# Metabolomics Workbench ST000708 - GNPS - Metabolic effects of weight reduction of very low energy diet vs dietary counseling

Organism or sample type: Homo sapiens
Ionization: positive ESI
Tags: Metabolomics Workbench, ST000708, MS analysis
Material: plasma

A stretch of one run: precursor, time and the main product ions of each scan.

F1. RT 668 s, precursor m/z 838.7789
537.5173(24%), 551.5033(27%), 565.5383(100%), 579.5364(13%), 821.7917(6%), 838.7902(92%)

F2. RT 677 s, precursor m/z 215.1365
54.9405(8%), 69.9622(23%), 71.9395(10%), 89.0337(13%), 95.0878(6%), 113.9504(100%),
113.9642(18%), 123.0827(5%), 131.0819(17%), 131.9608(30%), 131.9766(5%), 154.9765(94%),
156.0798(11%), 173.1259(58%), 173.9845(6%), 180.0659(6%), 198.1183(11%), 215.1374(22%)

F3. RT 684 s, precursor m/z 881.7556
579.5341(16%), 580.5355(32%), 593.5490(2%), 594.5568(3%), 607.5661(9%), 608.5692(19%),
881.7512(100%)

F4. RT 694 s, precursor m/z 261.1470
98.9755(100%), 99.9782(24%), 140.0029(39%), 140.9825(9%), 141.0051(23%), 141.0392(6%),
158.9984(16%), 159.0317(23%), 159.9986(14%), 160.0335(18%), 160.0516(12%), 178.0559(6%),
200.0612(11%), 201.0618(23%), 219.1284(8%), 220.0996(10%), 242.9755(15%), 244.1239(9%)

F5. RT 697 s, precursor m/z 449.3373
59.0628(100%), 109.0999(10%), 322.1509(8%), 328.0116(17%), 348.3456(9%), 366.1764(49%),
366.2031(25%), 368.3484(13%), 369.2952(14%)

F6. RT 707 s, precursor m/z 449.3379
59.0632(100%), 102.1304(10%), 223.0667(4%), 283.0991(5%), 283.1418(5%), 306.1934(5%),
324.1934(14%), 348.1784(7%), 348.2455(14%), 366.2196(14%), 368.3168(7%), 386.3580(8%),
405.0469(6%), 407.1688(6%), 414.2784(13%)

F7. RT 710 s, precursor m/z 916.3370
610.8706(3%), 611.8784(37%), 612.8843(33%), 613.8904(11%), 916.3401(100%)

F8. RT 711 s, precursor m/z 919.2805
613.8896(55%), 614.8940(100%), 615.9053(5%), 919.2744(31%)

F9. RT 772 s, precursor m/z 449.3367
59.0627(100%)

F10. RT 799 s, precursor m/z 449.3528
59.0625(35%), 350.3433(2%), 366.1858(2%), 367.1441(3%), 449.3481(100%)

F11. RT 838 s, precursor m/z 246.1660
55.0554(15%), 83.0508(6%), 83.0831(5%), 83.0899(7%), 101.0587(14%), 111.0441(11%),
129.0553(26%), 141.0905(9%), 147.0633(10%), 157.1324(8%), 169.0917(8%), 187.0645(6%),
187.1063(8%), 211.1320(45%), 211.1692(10%), 229.1444(100%), 229.1769(5%), 246.1665(38%)

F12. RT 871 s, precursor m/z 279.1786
98.9758(98%), 149.0221(100%), 158.9959(37%), 159.0319(61%), 201.0456(32%), 205.0846(7%),
219.0534(17%), 219.0894(16%)
